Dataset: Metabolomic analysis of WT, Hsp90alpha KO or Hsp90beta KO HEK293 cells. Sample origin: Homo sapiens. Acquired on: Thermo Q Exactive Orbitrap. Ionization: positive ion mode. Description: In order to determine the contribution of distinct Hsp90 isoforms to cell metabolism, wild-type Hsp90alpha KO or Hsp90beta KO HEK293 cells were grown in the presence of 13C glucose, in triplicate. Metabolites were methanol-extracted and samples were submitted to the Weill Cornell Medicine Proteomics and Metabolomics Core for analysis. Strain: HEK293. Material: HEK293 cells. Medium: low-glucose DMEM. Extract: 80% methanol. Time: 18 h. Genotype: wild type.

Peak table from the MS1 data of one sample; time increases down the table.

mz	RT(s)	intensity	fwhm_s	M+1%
163.060	611	2.8e5	14	-
85.028	611	2.7e5	12	-
215.069	611	2.7e5	18	-
781.083	611	2.7e5	9	-
200.608	611	1.7e5	11	-
97.028	611	1.6e5	6	-
290.142	611	1.4e5	8	-
173.081	611	1.2e5	5	-
307.102	611	6.7e4	7	-
395.025	611	6.3e4	7	-
264.053	611	4.6e4	6	-
787.074	612	3.6e5	11	-
289.142	612	3.2e5	20	-
91.058	612	3.0e5	16	-
198.097	612	2.7e5	7	-
152.164	612	2.0e5	13	-
142.239	612	1.8e5	9	-
173.883	612	1.8e5	11	-
789.071	612	1.7e5	12	-
75.031	612	1.4e5	13	-
259.081	612	1.4e5	11	-
112.427	612	1.0e5	11	-
168.066	612	6.5e4	27	-
115.123	612	6.1e4	12	-
257.124	612	4.9e4	8	-
91.093	612	4.5e4	7	-
293.145	613	2.9e5	15	-
79.006	613	1.7e5	19	-
134.273	613	1.4e5	8	-
261.138	613	1.3e5	9	-
413.997	613	6.0e4	19	-
127.028	613	5.8e4	12	-
93.323	613	4.9e4	7	-
551.061	615	3.4e5	14	-
79.228	615	2.0e5	12	-
605.061	615	1.8e5	14	-
556.053	615	1.6e5	13	-
339.047	615	1.3e5	9	-
147.322	615	1.3e5	5	-
288.129	615	7.8e4	13	-
146.833	615	7.7e4	15	-
393.866	615	7.6e4	13	-
168.900	615	6.2e4	7	-
126.074	615	5.7e4	11	-
497.059	616	3.5e5	15	-
554.056	616	3.3e5	14	-
550.062	616	2.0e5	13	-
93.560	616	1.6e5	9	-
79.450	616	1.5e5	17	-
79.449	616	7.2e4	14	-
609.055	616	6.8e4	17	-
216.130	616	6.5e4	8	-
166.470	616	6.0e4	8	-
590.112	616	5.9e4	13	-
253.647	616	5.0e4	7	-
393.050	617	3.6e5	16	-
398.033	617	3.4e5	24	-
391.053	617	3.1e5	16	-
103.799	617	2.6e5	12	-
442.059	617	2.4e5	18	-
181.037	617	2.3e5	17	-
495.062	617	1.4e5	6	-
445.054	617	1.1e5	8	-
129.223	617	7.7e4	8	-
715.029	617	7.0e4	7	-
79.005	617	6.5e4	18	-
106.516	617	6.1e4	5	-
234.004	617	6.0e4	11	-
114.146	617	4.1e4	9	-
380.112	618	2.9e5	17	-
166.097	618	1.8e5	8	-
85.052	618	1.7e5	11	-
872.075	618	1.3e5	17	-
253.642	618	1.2e5	5	-
95.882	618	8.9e4	5	-
76.242	618	6.5e4	13	-
499.056	619	3.3e5	19	-
287.043	619	2.6e5	15	-
555.055	619	2.3e5	18	-
395.047	619	2.3e5	13	-
660.063	619	2.1e5	15	-
86.060	619	2.0e5	21	-
607.058	619	1.7e5	15	-
450.047	619	1.5e5	17	-
658.065	619	1.4e5	14	-
874.072	619	1.4e5	13	-
101.060	619	1.3e5	17	-
876.071	619	1.1e5	6	-
78.784	619	6.3e4	9	-
92.345	619	5.8e4	9	-
283.050	620	2.4e5	15	-
87.044	620	1.7e5	9	-
873.074	620	1.1e5	12	-
603.063	620	1.1e5	13	-
200.007	620	9.9e4	14	-
147.117	620	9.2e4	8	-
164.082	620	8.3e4	13	-
259.190	620	4.6e4	17	-
170.096	622	7.4e4	13	-
723.051	622	7.4e4	7	-
79.672	622	5.6e4	9	-
310.113	623	2.8e5	9	-
274.092	623	2.2e5	12	-
501.051	623	2.0e5	17	-
79.228	623	1.7e5	7	-
420.014	623	1.5e5	7	-
344.041	623	1.4e5	20	-
389.056	623	1.3e5	15	-
662.059	623	1.1e5	9	-
292.102	623	1.1e5	9	-
289.041	623	6.9e4	6	-
135.067	624	1.8e5	5	-
503.049	624	1.0e5	17	-
330.009	624	9.5e4	8	-
156.984	624	9.4e4	12	-
316.982	624	8.9e4	8	-
152.049	624	7.5e4	11	-
713.565	624	7.4e4	8	-
875.070	624	6.3e4	8	-
333.086	625	3.5e5	17	-
198.010	625	2.4e5	30	-
381.079	625	2.1e5	14	-
295.000	625	9.1e4	10	-
236.113	625	6.8e4	18	-
128.107	625	6.3e4	19	-
232.118	625	3.6e4	7	-
300.138	626	2.1e5	13	-
100.076	626	2.0e5	23	-
189.030	626	1.8e5	14	-
147.061	626	1.7e5	13	-
211.012	626	1.7e5	8	-
333.176	626	1.5e5	14	-
246.022	626	1.5e5	8	-
147.056	626	1.4e5	10	-
273.018	626	1.2e5	6	-
150.000	626	7.2e4	11	-
163.978	626	6.4e4	11	-
159.157	626	6.2e4	13	-
130.066	626	4.7e4	6	-
252.117	626	3.9e4	7	-
203.049	626	3.3e4	7	-
112.051	626	3.2e4	24	-
235.041	626	3.2e4	5	-
72.081	628	2.4e5	18	-
116.107	628	1.7e5	37	-
116.034	628	1.3e5	12	-
168.044	628	1.1e5	8	-
512.102	628	1.0e5	5	-
258.075	628	1.0e5	7	-
157.061	628	9.6e4	11	-
74.023	628	9.5e4	10	-
158.081	628	8.7e4	31	-
387.198	628	6.6e4	6	-
80.948	628	3.8e4	23	-
87.055	629	2.9e5	12	-
151.071	629	2.0e5	8	-
136.071	629	1.9e5	11	-
304.100	629	1.6e5	8	-
157.074	629	1.4e5	23	-
96.044	629	1.2e5	29	-
177.025	629	1.2e5	8	-
136.089	629	1.1e5	12	-
191.040	629	9.9e4	10	-
475.177	629	8.0e4	7	-
151.048	629	7.9e4	5	-
209.987	629	7.1e4	12	-
317.054	629	7.1e4	6	-
185.032	629	7.0e4	13	-
225.054	629	3.7e4	7	-
632.151	629	3.7e4	5	-
187.071	629	3.4e4	6	-
92.075	629	3.1e4	5	-
310.120	630	3.7e5	8	-
76.041	630	1.9e5	13	-
368.156	630	1.5e5	14	-
230.044	630	1.1e5	11	-
963.279	630	1.1e5	11	-
294.118	630	1.0e5	12	-
936.126	630	9.0e4	7	-
204.134	630	7.8e4	11	-
233.066	630	7.3e4	8	-
325.127	630	7.1e4	7	-
157.049	630	6.7e4	5	-
110.060	630	6.2e4	27	-
339.108	631	3.4e5	10	-
77.036	631	1.6e5	13	-
914.144	631	1.4e5	12	-
134.058	631	1.1e5	11	-
295.072	631	9.9e4	7	-
288.119	631	8.2e4	11	-
210.088	631	7.9e4	8	-
325.023	631	6.5e4	7	-
329.192	631	5.6e4	6	-
74.346	631	2.9e4	11	-
110.071	632	3.4e5	23	-
130.061	632	2.3e5	12	-
833.165	632	1.3e5	10	-
266.123	632	1.1e5	14	-
740.122	632	9.9e4	11	-
172.097	632	9.8e4	20	-
